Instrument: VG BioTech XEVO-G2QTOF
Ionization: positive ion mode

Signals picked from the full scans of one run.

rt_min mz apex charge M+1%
11.18 620.266 2.5e3 - -
11.18 679.442 8.1e2 - -
11.18 635.414 7.9e2 - -
11.19 256.266 1.2e3 - -
11.19 1242.540 1.8e3 1 43
11.19 621.273 1.8e4 1 41
11.19 1242.564 8.5e2 1 90
11.19 591.388 8.9e2 - -
11.19 1241.540 2.1e3 - -
11.20 659.229 2.0e3 1 39
11.21 415.283 8.9e2 - -
11.21 547.368 9.0e2 - -
11.22 270.281 3.1e3 1 21
11.23 443.336 9.0e2 - -
11.23 282.280 1.0e4 1 22
11.23 459.307 7.9e2 1 29
11.25 415.282 1.0e3 1 23
11.28 536.166 9.8e2 - -
11.28 593.276 1.5e3 1 34
11.29 558.095 1.0e3 - -
11.29 559.094 7.8e2 1 48
11.29 557.095 1.8e3 - -
11.29 271.189 7.9e2 - -
11.29 282.282 6.9e2 - -
11.29 547.361 8.1e2 - -
11.30 459.311 8.6e2 - -
11.30 279.095 9.6e2 - -
11.30 503.333 8.2e2 - -
11.31 375.216 8.2e2 - -
11.32 557.101 7.5e2 - -
11.33 229.142 7.4e2 - -
11.33 459.306 9.0e2 - -
11.33 503.333 7.3e2 - -
11.34 415.279 8.5e2 1 31
11.36 245.116 7.4e2 - -
11.37 273.168 8.5e2 1 30
11.38 287.158 6.7e2 - -
11.38 271.192 1.0e3 - -
11.39 406.329 9.4e2 - -
11.40 338.343 3.0e3 - -
11.40 384.348 1.1e3 - -
11.40 422.304 5.3e3 1 29
11.41 375.215 9.3e2 - -
11.43 423.307 9.1e2 - -
11.43 375.211 7.0e2 - -
11.44 271.188 9.4e2 - -
11.45 273.168 8.3e2 - -
11.45 287.163 1.1e3 - -
11.47 273.171 7.7e2 - -
11.48 245.116 9.7e2 - -
11.49 273.168 6.6e2 - -
11.49 375.214 8.7e2 - -
11.50 287.162 1.0e3 1 19
11.51 279.095 6.9e2 - -
11.52 655.285 7.6e2 - -
11.52 647.251 1.6e3 - -
11.53 645.247 7.9e3 1 42
11.53 651.279 1.4e3 - -
11.53 639.280 1.2e3 1 36
11.53 1213.573 8.7e2 1 96
11.53 1251.531 2.0e3 1 76
11.53 606.284 1.7e3 - -
11.53 655.278 1.1e3 1 27
11.54 607.292 3.3e4 1 43
11.54 693.233 6.8e2 - -
11.54 629.273 1.1e3 1 46
11.54 651.288 9.6e2 1 59
11.54 1253.530 7.2e2 - -
11.55 375.216 8.5e2 - -
11.55 279.095 6.6e2 - -
11.59 284.296 8.7e2 1 24
11.61 245.117 9.8e2 - -
11.62 287.163 1.1e3 - -
11.62 271.189 8.7e2 - -
11.62 375.216 8.4e2 - -
11.63 245.116 9.0e2 - -
11.64 279.097 6.7e2 - -
11.66 279.094 7.5e2 - -
11.66 273.168 8.2e2 - -
11.69 375.213 9.0e2 - -
11.69 430.244 4.6e3 - -
11.69 819.514 8.9e2 - -
11.69 803.543 8.5e2 - -
11.69 413.266 3.3e3 - -
11.69 149.023 2.6e3 1 12
11.69 431.240 2.2e3 - -
11.70 429.240 1.6e4 - -
11.70 391.284 7.8e3 1 29
11.70 167.034 1.1e3 - -
11.70 279.160 8.5e2 - -
11.71 287.163 1.0e3 - -
11.73 371.317 1.8e3 - -
11.73 409.272 4.6e3 1 29
11.73 393.298 2.1e3 1 25
11.74 402.355 6.8e2 - -
11.74 375.215 6.9e2 - -
11.75 271.188 8.0e2 - -
11.75 287.166 9.2e2 - -
11.76 853.572 8.5e2 1 50
11.76 853.559 6.7e2 1 29
11.77 809.537 8.7e2 1 49
11.78 765.518 6.8e2 1 53
11.79 391.289 8.9e2 - -
11.79 375.216 7.3e2 - -
11.79 765.508 7.6e2 1 47
11.80 677.464 6.8e2 - -
11.80 375.213 7.0e2 - -
11.80 721.490 7.4e2 - -
11.82 271.190 9.2e2 - -
11.83 279.095 8.1e2 - -
11.85 101.071 9.4e2 - -
11.85 429.242 7.7e2 - -
11.86 279.093 7.4e2 - -
11.87 287.164 1.1e3 - -
11.87 273.168 7.5e2 - -
11.88 375.214 7.0e2 - -
11.89 271.189 1.0e3 1 14
11.94 273.166 7.6e2 - -
11.97 273.166 8.6e2 - -
11.98 287.162 1.0e3 - -
11.98 279.094 8.7e2 - -
11.99 271.188 1.1e3 - -
12.00 273.169 7.1e2 1 24
12.00 245.114 7.4e2 - -
12.00 146.980 6.9e2 - -
12.01 215.122 7.5e2 - -
12.01 279.095 9.7e2 - -
12.02 457.271 8.3e2 - -
12.03 457.267 7.5e2 - -
12.04 273.167 8.0e2 - -
12.04 429.240 7.0e2 - -
12.04 279.092 7.0e2 - -
12.05 375.215 6.9e2 - -
12.06 338.342 6.5e3 - -
12.07 339.345 1.8e3 - -
12.07 279.095 8.1e2 - -
12.07 101.071 8.2e2 - -
12.10 287.163 1.0e3 - -
12.10 245.116 7.4e2 - -
12.11 229.142 7.5e2 - -
12.12 273.167 7.0e2 - -
12.14 338.341 1.5e3 - -
12.15 273.171 7.7e2 - -
12.16 375.219 7.5e2 - -
12.17 245.118 7.4e2 - -
12.17 245.116 7.8e2 - -
12.18 338.342 7.9e2 - -
12.19 273.168 7.9e2 1 25
12.20 271.189 1.1e3 - -
12.27 101.071 8.6e2 - -
12.27 215.126 6.8e2 - -
12.29 273.168 9.3e2 - -
12.30 375.214 7.6e2 1 24
12.31 245.115 8.3e2 - -
12.31 287.159 6.9e2 - -
12.34 287.162 1.0e3 - -
12.34 429.240 7.1e2 - -
12.35 273.163 7.7e2 - -
12.37 631.115 1.4e3 - -
12.37 101.071 7.9e2 - -
12.37 610.183 1.2e3 - -
12.38 624.200 8.0e2 - -
12.38 632.116 6.8e2 - -
12.38 271.188 1.0e3 - -
12.38 611.184 6.6e2 - -
12.41 375.214 6.7e2 - -
12.43 245.115 8.0e2 - -
12.45 279.094 7.4e2 - -
12.51 273.170 7.5e2 - -
12.52 271.189 1.0e3 - -
12.52 229.141 7.1e2 - -
12.53 375.213 6.8e2 - -
12.53 245.120 7.2e2 - -
12.53 287.163 7.3e2 - -
12.55 215.124 7.3e2 - -
12.56 245.113 6.8e2 - -
12.57 279.092 7.5e2 - -
12.57 287.162 8.7e2 - -
12.57 232.015 1.9e3 1 13
12.57 204.020 8.0e2 - -
12.58 144.982 6.1e3 - -
12.58 182.190 8.4e2 - -
12.58 146.980 3.2e3 1 8
12.58 103.956 1.1e3 - -
12.58 190.988 1.0e3 - -
12.58 234.013 1.0e3 - -
12.62 112.086 1.0e3 1 16
12.63 273.167 1.1e3 - -
12.63 271.188 1.3e3 - -
12.64 229.141 8.2e2 - -
12.64 273.165 7.8e2 - -
12.65 245.115 6.6e2 - -
12.68 429.239 7.1e2 - -
12.69 190.911 6.7e2 - -
12.69 279.093 7.8e2 - -
12.70 274.874 6.7e2 - -
12.71 375.213 6.8e2 - -
12.71 429.237 6.9e2 - -
12.73 122.924 1.2e3 - -
12.74 271.187 7.9e2 - -
